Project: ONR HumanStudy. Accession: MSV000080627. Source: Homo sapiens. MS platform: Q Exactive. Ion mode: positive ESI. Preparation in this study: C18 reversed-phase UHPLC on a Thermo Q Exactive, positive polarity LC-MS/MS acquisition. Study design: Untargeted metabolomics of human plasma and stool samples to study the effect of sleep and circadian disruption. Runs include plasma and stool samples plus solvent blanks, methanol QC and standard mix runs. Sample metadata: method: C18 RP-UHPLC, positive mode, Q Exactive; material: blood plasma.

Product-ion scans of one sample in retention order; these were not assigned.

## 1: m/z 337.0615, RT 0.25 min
      mass   Int. (%)
=====================
    80.948         33
    82.945         29
    90.977          9
    96.922        100
   132.003         11
   164.930          9
   203.077         10
   204.024         20
   279.055         12
   337.061         75

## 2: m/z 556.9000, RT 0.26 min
      mass   Int. (%)
=====================
    80.948         35
    82.945         13
    96.922         41
    98.919         23
   112.896        100
   114.893         29
   191.040         13
   403.007         81
   460.966         23
   462.963         15

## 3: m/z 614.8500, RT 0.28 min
      mass   Int. (%)
=====================
    80.948         58
    96.922         56
    98.919         22
   112.896         72
   114.893         32
   191.040         22
   207.014         20
   403.007        100
   460.966         33
   462.965         20

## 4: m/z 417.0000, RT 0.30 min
      mass   Int. (%)
=====================
    62.982          4
   112.896          3
   199.991         27
   255.032         10
   269.048          5
   323.019          6
   337.035          6
   359.043          8
   381.025        100
   382.028         12

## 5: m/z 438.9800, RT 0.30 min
      mass   Int. (%)
=====================
    62.982          4
    80.948          5
    96.922          3
   135.003          3
   154.969          4
   160.060          2
   199.991          4
   381.024         15
   403.007        100
   404.010         11

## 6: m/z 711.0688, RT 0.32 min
      mass   Int. (%)
=====================
   112.896         12
   204.025         10
   315.079        100
   316.082         12
   331.053         10
   337.061         41
   353.035         54
   359.043         12
   375.017         77
   376.019         12

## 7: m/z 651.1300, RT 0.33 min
      mass   Int. (%)
=====================
   182.042          3
   199.991          2
   269.048          7
   287.058          3
   315.079        100
   316.082         13
   359.043         50
   360.046          6

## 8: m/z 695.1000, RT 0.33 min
      mass   Int. (%)
=====================
   199.991          9
   204.024         13
   269.048         20
   287.058          9
   315.079         49
   337.061         51
   359.043        100
   360.047         13
   403.007         26
   695.098          9

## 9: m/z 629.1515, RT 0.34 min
      mass   Int. (%)
=====================
   203.077          3
   204.024          6
   247.066          2
   279.055          4
   315.079         14
   337.061        100
   338.064         13

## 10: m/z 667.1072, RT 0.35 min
      mass   Int. (%)
=====================
   315.044          3
   315.078         51
   316.082          6
   331.052         15
   337.064          2
   353.041          3
   359.048          3
   375.015        100
   376.019         13
   377.016          5

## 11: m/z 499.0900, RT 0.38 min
      mass   Int. (%)
=====================
   239.012         12
   264.988         52
   324.001        100
   325.009         17
   331.043         20
   353.034         20
   367.991         29
   381.025         20
   396.998         15
   403.008         21

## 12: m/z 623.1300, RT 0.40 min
      mass   Int. (%)
=====================
   199.077          4
   225.058         13
   243.069         16
   257.076          4
   269.048         10
   287.054         35
   305.070         15
   331.044        100
   332.053          9
   349.061          4

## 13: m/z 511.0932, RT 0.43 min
      mass   Int. (%)
=====================
    70.066         16
   112.099         62
   120.082         82
   166.086         74
   172.032         17
   210.050         45
   287.060         18
   302.018        100
   331.044         54
   346.009         96

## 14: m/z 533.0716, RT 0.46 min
      mass   Int. (%)
=====================
   210.052         14
   222.047         17
   239.012         14
   240.058         14
   264.988         53
   324.001        100
   325.009         17
   367.991         25
   369.005         13
   369.111         26

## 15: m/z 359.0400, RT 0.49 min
      mass   Int. (%)
=====================
    86.061         11
   132.005         11
   166.089         10
   189.087         17
   199.990         19
   204.027          9
   269.048         45
   287.062         16
   301.041         13
   359.043        100

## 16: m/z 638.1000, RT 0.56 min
      mass   Int. (%)
=====================
    54.082          4
    97.057          5
   132.067         25
   160.060        100
   293.097         58
   322.867          6

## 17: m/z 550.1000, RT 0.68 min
      mass   Int. (%)
=====================
   112.100          7
   146.060         15
   188.071        100
   189.074         14
   205.097         34
   206.104          5
   302.023          7
   346.015          7
   347.021          4

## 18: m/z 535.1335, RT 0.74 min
      mass   Int. (%)
=====================
   130.067          6
   188.072         10
   225.057         30
   243.068         29
   249.064          8
   269.048         19
   287.053         44
   305.068         21
   331.044        100
   332.051          9

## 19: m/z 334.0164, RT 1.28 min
      mass   Int. (%)
=====================
   178.021         31
   180.036         28
   196.030         14
   198.046         10
   206.014         16
   224.023        100
   242.035         11
   287.985         85
   288.993         10
   305.999         34

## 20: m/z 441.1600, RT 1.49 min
      mass   Int. (%)
=====================
   265.101          4
   321.125         17
   395.158        100
   396.168         15
   402.441          4
   417.104          5

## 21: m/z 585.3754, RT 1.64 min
      mass   Int. (%)
=====================
    81.071          4
    84.081          6
   102.093        100
   103.096          7
   123.119         17
   128.108          5
   145.052          4
   157.188          3
   202.111         36
   284.188          6

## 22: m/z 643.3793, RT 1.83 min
      mass   Int. (%)
=====================
    84.082         22
   102.091        100
   102.909          4
   123.118         16
   202.111          5
   260.116         25
   385.277          6
   447.995          5
   469.005          5
   577.174          5

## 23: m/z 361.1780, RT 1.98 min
      mass   Int. (%)
=====================
    57.071          7
   150.997          6
   203.085         30
   241.097         41
   242.105          7
   256.124         35
   297.125          6
   329.148         53
   330.157          8
   361.183        100

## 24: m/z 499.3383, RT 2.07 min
      mass   Int. (%)
=====================
    70.066          3
    81.070          4
    84.082          5
    90.053          3
   100.077         24
   102.091         78
   129.103          3
   198.149        100
   199.155         12
   499.339         39

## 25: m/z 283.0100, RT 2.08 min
      mass   Int. (%)
=====================
   117.057         20
   143.073         25
   158.084          7
   223.970         91
   224.973         11
   225.968         63
   237.002          5
   265.980        100
   266.984         15
   267.978         72

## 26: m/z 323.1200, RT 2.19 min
      mass   Int. (%)
=====================
   174.151          2
   217.110          2
   310.119          2
   323.122        100

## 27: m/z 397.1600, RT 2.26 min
      mass   Int. (%)
=====================
   361.182          4
   397.160        100

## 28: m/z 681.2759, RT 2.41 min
      mass   Int. (%)
=====================
   152.071        100
   224.110         36
   267.112         40
   284.132         17
   285.122         90
   286.126         24
   301.159         18
   411.161         16
   429.165         79
   430.168         21

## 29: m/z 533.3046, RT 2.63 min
      mass   Int. (%)
=====================
    61.983          3
    70.066         13
    72.081          4
    81.070          3
    86.039          3
   102.091        100
   123.118          6
   191.893          4
   225.922          3
   276.986          3

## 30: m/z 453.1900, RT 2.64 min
      mass   Int. (%)
=====================
    87.045          2
   115.040          4
   150.056          2
   204.067          2
   213.878          2
   291.100          3
   349.661          2
   453.186        100

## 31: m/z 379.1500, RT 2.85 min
      mass   Int. (%)
=====================
    55.981          2
   123.119          2
   142.089          2
   233.192          3
   302.125          4
   336.965          3
   343.180          3
   379.149        100

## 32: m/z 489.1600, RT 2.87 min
      mass   Int. (%)
=====================
    52.913          4
    60.928          3
    84.082          4
   102.091         38
   489.162        100

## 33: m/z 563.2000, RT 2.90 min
      mass   Int. (%)
=====================
    87.891          2
    89.060          2
    90.070          2
   132.831          2
   404.829          2
   491.254          2
   527.231          8
   528.234          3
   529.228          2
   563.199        100

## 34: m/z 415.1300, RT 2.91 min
      mass   Int. (%)
=====================
    56.018          4
   201.105          6
   222.172          4
   347.862         10
   375.856         14
   393.873          6
   415.126        100

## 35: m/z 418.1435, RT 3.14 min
      mass   Int. (%)
=====================
   227.120         27
   271.093         30
   287.137         54
   299.138        100
   313.104         25
   331.111         70
   340.164         47
   341.177         26
   374.160         46
   418.143         89

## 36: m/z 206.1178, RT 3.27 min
      mass   Int. (%)
=====================
    84.960        100
    91.054         30
   102.970         23
   115.964          5
   120.981         10
   125.986         18
   143.997         53
   162.007          6
   184.972          5
   206.117          7

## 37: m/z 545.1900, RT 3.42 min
      mass   Int. (%)
=====================
    89.060          4
   103.036          3
   197.082         11
   289.214          3
   290.802          4
   329.747          4
   374.387          4
   378.232          5
   509.221          6
   545.190        100

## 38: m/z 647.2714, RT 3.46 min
      mass   Int. (%)
=====================
   253.101         44
   264.272         38
   271.111         31
   299.106         33
   299.143         78
   313.117        100
   315.139         29
   329.153         31
   331.134         30
   347.165         28

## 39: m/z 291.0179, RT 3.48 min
      mass   Int. (%)
=====================
    55.935         16
   132.066         25
   133.065        100
   134.070         11
   160.060         50
   194.003         11
   210.000         12
   224.016         13
   268.002         33
   286.013         13

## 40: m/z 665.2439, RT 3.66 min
      mass   Int. (%)
=====================
   188.070        100
   189.077         10
   215.085          9
   233.092         33
   269.096         15
   315.101         61
   315.138         83
   316.105         12
   316.142         21
   333.107         18

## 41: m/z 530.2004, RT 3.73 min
      mass   Int. (%)
=====================
   154.932         11
   172.943         39
   190.953         30
   195.959         29
   213.969         25
   407.119         14
   425.130         34
   426.134          9
   443.141        100
   444.144         25

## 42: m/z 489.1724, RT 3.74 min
      mass   Int. (%)
=====================
   172.945         25
   190.953         23
   195.961         12
   213.972         12
   345.179         14
   407.127         16
   425.129         40
   426.143         15
   443.141        100
   444.145         22

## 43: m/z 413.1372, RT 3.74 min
      mass   Int. (%)
=====================
    76.040         14
    81.070          4
    86.097          4
   107.086          3
   142.939        100
   159.118          4
   174.150          4
   201.166          4
   233.189         16
   339.272          5

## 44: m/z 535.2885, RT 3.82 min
      mass   Int. (%)
=====================
   110.060          3
   125.886          3
   176.937          4
   199.023          4
   213.971          4
   359.255        100
   360.257         24
   361.236          5
   435.995          3
   445.161          7

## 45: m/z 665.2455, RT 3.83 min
      mass   Int. (%)
=====================
   172.076         21
   188.071         90
   233.092         43
   315.101         89
   315.138        100
   316.108         21
   316.141         22
   333.114         28
   443.146         22
   511.199         22

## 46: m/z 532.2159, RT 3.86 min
      mass   Int. (%)
=====================
   154.934         25
   172.943        100
   190.953         70
   195.959         77
   213.969         71
   409.145          5
   427.146         30
   445.156         59
   446.165          8
   486.191         25

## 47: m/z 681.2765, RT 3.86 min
      mass   Int. (%)
=====================
   152.071         37
   257.132          4
   296.846          3
   299.138        100
   300.142         37
   301.156          5
   315.100          4
   411.158          5
   429.165         38
   430.177         11

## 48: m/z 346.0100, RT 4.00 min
      mass   Int. (%)
=====================
    70.066         16
   112.099        100
   120.967         16
   172.031         17
   174.011         16
   186.046          7
   217.027         30
   230.000          7
   302.018         46
   303.025          7

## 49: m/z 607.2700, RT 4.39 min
      mass   Int. (%)
=====================
    57.065          4
    96.985          5
    98.908          5
   156.078          8
   184.075         12
   321.848          6
   355.248          6
   469.232          9
   487.243          8
   607.263        100

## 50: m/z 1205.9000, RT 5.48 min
      mass   Int. (%)
=====================
    67.972          2
    86.096         38
   104.108          3
   125.001          4
   146.982         37
   184.073        100
   185.079          4
   260.025          2
   415.102          2
   443.902          2

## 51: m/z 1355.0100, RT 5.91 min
      mass   Int. (%)
=====================
    86.096         13
   125.000          3
   146.982         13
   184.051          3
   184.073        100
   185.077          5

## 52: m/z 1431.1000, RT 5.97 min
      mass   Int. (%)
=====================
    67.055          3
    69.071          3
    81.071          5
    86.096         65
    93.070          3
    95.086          3
   146.982        100
   184.076         63
   649.536          3
   651.544          4

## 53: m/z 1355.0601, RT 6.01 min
      mass   Int. (%)
=====================
    86.096         12
   125.001          2
   146.982         12
   184.050          3
   184.073        100
   185.077          4
   758.582          3

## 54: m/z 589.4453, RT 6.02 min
      mass   Int. (%)
=====================
    54.529          4
    60.232          4
    70.344          5
    82.822          6
    97.142          4
   120.009          5
   144.615          5
   274.513          6
   290.637          4
   589.441        100

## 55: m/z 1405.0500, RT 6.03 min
      mass   Int. (%)
=====================
    81.070          3
    83.086          2
    86.096         40
    95.086          3
   109.102          2
   146.982        100
   184.074         13
   624.509          2
   625.528          6
   808.588          5

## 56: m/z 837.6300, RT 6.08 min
      mass   Int. (%)
=====================
    60.082          3
    86.096         20
    87.101          2
   125.001          5
   146.982          9
   184.050          3
   184.073        100
   185.077         11
   186.078          4

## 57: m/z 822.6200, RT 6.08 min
      mass   Int. (%)
=====================
    60.082          3
    86.096         22
   125.000          5
   146.982         12
   162.957          3
   184.050          3
   184.073        100
   185.077          6

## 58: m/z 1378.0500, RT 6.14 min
      mass   Int. (%)
=====================
    67.055          4
    86.096         43
    95.086          4
   146.982        100
   184.073         17
   597.494         10
   598.496          4
   721.489          5
   780.560         12
   781.562          4

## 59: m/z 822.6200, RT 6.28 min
      mass   Int. (%)
=====================
    86.096         22
   125.001          2
   146.982         11
   162.957          4
   184.050          3
   184.073        100
   185.077          8

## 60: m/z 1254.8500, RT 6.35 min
      mass   Int. (%)
=====================
    67.055          5
    69.071          3
    81.070          4
    86.096         40
    87.100          3
    95.086          5
   146.982        100
   184.076         16
   354.101          3
  1163.075          3

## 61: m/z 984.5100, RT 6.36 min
      mass   Int. (%)
=====================
    86.097         39
   146.982        100
   149.066          7
   336.161          7
   336.337          7
   347.956          7
   597.500          8
   780.564         11
   897.383          8

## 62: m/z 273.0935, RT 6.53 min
      mass   Int. (%)
=====================
    56.967          2
    87.045          2
   273.094        100

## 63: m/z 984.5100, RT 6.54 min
      mass   Int. (%)
=====================
    86.093          6
    86.096         31
    95.087          5
   146.982        100
   597.497          7
   598.492         12
   599.509          7
   676.995          5
   780.567         17
   826.974          5

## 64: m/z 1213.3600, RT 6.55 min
      mass   Int. (%)
=====================
    71.074          7
    86.096         57
   116.012          4
   146.982        100
   184.074         46
   219.242          4
   659.167          5
   872.976          5
   895.651          5
  1161.757          4

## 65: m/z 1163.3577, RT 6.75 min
      mass   Int. (%)
=====================
    60.081          2
    86.096         29
    95.086          5
   125.001          3
   146.982         35
   184.073        100
   185.079          7

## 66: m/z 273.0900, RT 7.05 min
      mass   Int. (%)
=====================
    69.080          1
    87.045          6
    95.086          2
   273.094        100

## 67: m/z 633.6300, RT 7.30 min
      mass   Int. (%)
=====================
    82.066          5
    90.977          6
   158.966          6
   226.954         14
   252.271          4
   264.268        100
   265.271         45
   266.284          4
   282.282         13
   356.355          4

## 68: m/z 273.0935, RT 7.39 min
      mass   Int. (%)
=====================
    60.075          1
    87.045          2
   150.104          2
   201.165          2
   212.138          1
   248.160          2
   266.991          1
   273.094        100

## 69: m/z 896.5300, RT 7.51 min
      mass   Int. (%)
=====================
    57.070          3
    71.086          4
    86.096         52
    95.086          4
   146.982        100
   165.210          4
   184.003          4
   184.076         17
   241.249          4
   458.549          4

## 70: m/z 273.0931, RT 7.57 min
      mass   Int. (%)
=====================
    52.046          1
    87.044          2
   104.944          1
   106.087          2
   147.008          1
   150.105          2
   188.159          1
   273.094        100

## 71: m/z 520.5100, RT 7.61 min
      mass   Int. (%)
=====================
    67.055         33
    69.070         46
    81.071         33
    95.086         35
    97.102         37
   264.271         33
   280.262         80
   502.498        100
   503.509         37
   520.518         68

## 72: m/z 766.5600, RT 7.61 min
      mass   Int. (%)
=====================
    57.071          3
    60.082          3
    71.086          3
    81.071          3
    86.096         21
    95.086          3
   125.001          5
   146.982         16
   184.051          4
   184.073        100

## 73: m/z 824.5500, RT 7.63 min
      mass   Int. (%)
=====================
    60.081          3
    71.073          3
    86.096         28
    87.100          3
   146.982         18
   162.958          5
   184.073        100
   185.077          8

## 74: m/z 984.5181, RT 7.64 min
      mass   Int. (%)
=====================
    81.070          4
    86.096         35
   146.982        100
   184.074          4
   479.359          4
   597.494         15
   598.497          4
   780.564          4
   781.559          4
   864.771          4
